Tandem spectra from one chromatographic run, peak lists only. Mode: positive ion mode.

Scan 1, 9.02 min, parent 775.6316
m/z;RA
227.2003;0.865
228.2037;0.162
255.2309;0.619
256.2357;0.123
283.2625;0.760
284.2668;0.109
311.2949;1.000
312.2980;0.206
313.2994;0.023

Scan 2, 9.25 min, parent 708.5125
m/z;RA
251.0461;0.107
255.2245;0.029
283.2640;0.023
327.0782;0.172
328.0786;0.021
383.1409;0.120
384.1429;0.022
439.2046;0.214
440.2046;0.071
441.2143;0.025
495.2655;0.401
496.2703;0.102
551.3281;0.141
552.3283;0.035
607.3895;0.148
608.3917;0.077
609.4026;0.021
663.4526;1.000
664.4574;0.448
665.4638;0.098
666.4668;0.021
708.5123;0.137

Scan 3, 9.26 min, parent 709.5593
m/z;RA
251.0444;0.018
307.1080;0.006
327.0791;0.059
328.0775;0.006
383.1436;0.024
384.1418;0.008
439.2050;0.048
440.2006;0.013
495.2667;0.101
496.2722;0.031
551.3273;0.034
552.3309;0.013
607.3947;0.073
608.3970;0.025
663.4564;0.273
664.4556;0.086
665.4645;0.016
707.4514;0.011
709.5615;1.000

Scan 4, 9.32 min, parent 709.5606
m/z;RA
255.2316;0.008
309.2803;0.007
707.4630;0.011
709.5602;1.000

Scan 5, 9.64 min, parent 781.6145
m/z;RA
283.2647;0.009
284.2668;0.007
525.3731;0.007
781.6145;1.000

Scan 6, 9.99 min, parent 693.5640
m/z;RA
93.0665;0.012
120.0818;0.008
129.0566;0.008
153.9849;0.008
190.9055;0.008
204.0895;0.007
229.1878;0.010
283.2639;0.041
284.2694;0.014
309.2759;0.049
325.1794;0.009
368.3852;0.010
437.3209;0.018
499.8222;0.008
548.9736;0.005
644.4214;0.007
646.4184;0.009
647.4119;0.008
689.4659;0.012
689.7925;0.005
690.4043;0.007
690.5106;0.008
691.4559;0.031
691.5600;0.009
693.5649;1.000

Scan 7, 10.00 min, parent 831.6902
m/z;RA
283.2626;1.000
284.2665;0.170
285.2664;0.026
311.2940;0.965
312.2971;0.225
313.2982;0.036

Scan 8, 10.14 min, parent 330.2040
m/z;RA
95.0457;0.078
121.1040;0.083
124.0870;0.651
125.0722;0.065
148.0879;0.203
149.0699;0.055
165.1131;0.518
166.0949;0.086
184.0877;0.083
189.1102;0.081
198.8634;0.042
207.1235;1.000
208.1219;0.068
219.0876;0.055
231.1250;0.112
236.8758;0.057
237.8899;0.081
272.1460;0.070
285.8443;0.057
287.1273;0.083
309.8891;0.081
330.2021;0.070

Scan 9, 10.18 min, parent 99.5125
m/z;RA
74.9379;0.070
87.0037;0.083
88.0075;0.107
93.9542;0.058
97.0096;1.000

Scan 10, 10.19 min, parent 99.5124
m/z;RA
74.9375;0.069
78.0005;0.135
87.0023;0.277
88.0042;0.354
89.0019;0.224
92.9420;0.109
97.0101;1.000
98.0087;0.160

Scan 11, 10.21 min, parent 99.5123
m/z;RA
87.0033;0.025
88.0041;0.339
92.9487;0.040
93.9558;0.055
96.0119;0.195
97.0095;1.000
98.0049;0.128

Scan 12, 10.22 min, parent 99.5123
m/z;RA
83.9966;0.060
87.0038;0.426
88.0034;0.140
88.0224;0.078
89.0040;0.136
89.9500;0.049
90.9485;0.091
92.9471;0.051
96.0090;0.076
97.0097;1.000
98.0072;0.235

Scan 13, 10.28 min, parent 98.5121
m/z;RA
86.0062;0.143
87.0050;1.000
87.1229;0.143
88.0235;0.143
90.9469;0.128
95.0112;0.147
95.0295;0.136
96.0092;0.682
97.0114;0.132

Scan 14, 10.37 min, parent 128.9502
m/z;RA
114.9692;0.965
117.9775;0.095
124.9664;0.082
128.9486;1.000

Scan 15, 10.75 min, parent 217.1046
m/z;RA
84.9386;0.169
106.9593;0.134
113.9636;0.199
114.9721;0.123
117.9693;0.153
168.9248;0.134
171.9286;0.115
175.9668;0.130
176.9314;0.203
180.9270;0.123
217.1065;1.000

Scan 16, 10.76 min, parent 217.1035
m/z;RA
97.1021;0.105
140.9920;0.127
154.9848;0.082
170.9200;0.101
170.9866;0.095
175.9582;0.052
188.9818;0.056
203.8761;0.065
217.1031;1.000

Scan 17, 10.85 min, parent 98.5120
m/z;RA
86.0070;0.160
87.0045;1.000
87.9988;0.077
90.9442;0.073
94.9432;0.079
95.0103;0.097
96.0101;0.628

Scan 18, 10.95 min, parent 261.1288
m/z;RA
132.9671;0.082
168.9255;0.104
173.0935;0.093
188.9530;0.097
192.9529;0.078
204.9469;0.100
209.8897;0.097
214.9289;0.375
215.9040;0.100
223.9099;0.041
224.8954;0.104
231.9215;0.130
237.9419;0.063
261.1274;1.000

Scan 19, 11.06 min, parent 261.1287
m/z;RA
97.9675;0.144
113.9575;0.206
125.9864;0.152
127.8376;0.130
168.9251;0.184
169.0320;0.099
172.9452;0.139
192.8934;0.144
194.9439;0.144
196.9196;0.099
208.8800;0.121
214.9422;0.112
223.9155;0.170
236.9427;0.152
237.9633;0.072
238.0570;0.161
254.9746;0.139
258.8721;0.152
261.1317;1.000

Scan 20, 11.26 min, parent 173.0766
m/z;RA
84.9370;0.120
90.9024;0.075
108.9185;0.156
113.9389;0.072
115.9634;0.096
130.9648;0.326
131.9278;0.240
132.0027;0.105
133.9248;0.105
140.9532;0.039
148.0079;0.099
148.9787;0.069
149.9363;0.147
150.0117;0.279
167.9561;0.147
173.0781;1.000

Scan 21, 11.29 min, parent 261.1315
m/z;RA
154.0162;0.085
187.1484;0.103
188.9514;0.118
207.1327;0.125
214.9253;0.166
236.8801;0.070
237.0647;0.066
237.9468;0.251
259.1149;0.129
261.1321;1.000

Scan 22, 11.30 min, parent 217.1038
m/z;RA
86.9630;0.064
133.9259;0.043
157.0249;0.059
175.9851;0.111
188.0708;0.054
207.9400;0.078
217.1061;1.000

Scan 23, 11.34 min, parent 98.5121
m/z;RA
86.0061;0.160
87.0047;0.192
87.0941;0.092
88.9507;0.110
95.0115;0.128
96.0100;1.000

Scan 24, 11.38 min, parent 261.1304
m/z;RA
115.9588;0.075
131.9764;0.234
199.9145;0.140
231.8970;0.178
259.2490;0.168
261.1270;1.000

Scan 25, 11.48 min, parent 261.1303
m/z;RA
113.9626;0.054
170.9205;0.054
194.9827;0.108
220.8590;0.092
221.9456;0.119
236.9393;0.049
247.9462;0.073
254.9471;0.070
261.1297;1.000

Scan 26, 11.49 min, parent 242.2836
m/z;RA
81.0707;0.133
85.1008;0.067
131.9706;0.046
206.0734;0.058
242.2817;1.000

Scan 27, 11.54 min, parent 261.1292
m/z;RA
160.0861;0.059
202.1407;0.099
259.0972;0.062
259.1173;0.136
261.1317;1.000

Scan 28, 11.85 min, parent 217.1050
m/z;RA
180.1353;0.102
217.1054;1.000

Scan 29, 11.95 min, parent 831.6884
m/z;RA
283.2632;1.000
284.2649;0.178
311.2936;0.994
312.2984;0.164
313.2995;0.024

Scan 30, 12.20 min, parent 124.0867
m/z;RA
84.0562;0.089
124.0875;1.000

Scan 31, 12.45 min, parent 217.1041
m/z;RA
80.9471;0.136
159.0533;0.140
215.0894;0.171
217.1028;1.000

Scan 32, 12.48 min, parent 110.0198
m/z;RA
86.0042;0.189
87.0042;1.000
95.9185;0.121
96.0074;0.737
96.0636;0.063
99.0160;0.189

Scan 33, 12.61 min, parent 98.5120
m/z;RA
78.0001;0.102
82.9964;0.113
87.0048;1.000
90.9485;0.057
96.0106;0.777

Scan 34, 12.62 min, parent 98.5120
m/z;RA
77.9996;0.139
86.0069;0.158
87.0039;0.633
89.9660;0.148
90.9479;0.073
95.0133;0.091
96.0091;1.000

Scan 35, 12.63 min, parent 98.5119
m/z;RA
78.0006;0.077
87.0042;0.502
88.0013;0.090
90.9450;0.132
95.0108;0.182
96.0090;1.000
97.0095;0.134

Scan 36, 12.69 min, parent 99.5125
m/z;RA
87.0048;0.456
87.9377;0.051
87.9832;0.035
88.0053;0.125
89.9590;0.044
92.9485;0.048
96.0093;1.000
97.0092;0.712
97.1289;0.074
98.0095;0.088

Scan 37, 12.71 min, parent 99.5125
m/z;RA
74.9366;0.086
84.9480;0.056
87.0041;0.424
88.0053;0.376
89.0017;0.051
93.9986;0.059
95.9923;0.048
96.0105;0.323
97.0093;1.000
98.0078;0.110

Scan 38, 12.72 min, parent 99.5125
m/z;RA
78.0007;0.130
83.9959;0.116
87.0065;0.335
88.0034;0.270
88.0229;0.084
96.0096;0.514
97.0096;1.000
98.0087;0.557

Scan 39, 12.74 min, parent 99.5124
m/z;RA
78.0006;0.078
78.0557;0.143
87.0044;0.538
88.0043;0.199
88.0269;0.078
96.0092;0.612
97.0098;1.000
98.0099;0.078

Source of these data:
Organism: Homo sapiens
MS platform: maXis
Sample: extract: 90% ethanol-water; material: feces (swab extract)
Study: AMG Veg 500 09222016
Keywords: fecal, American Gut, plant eaters
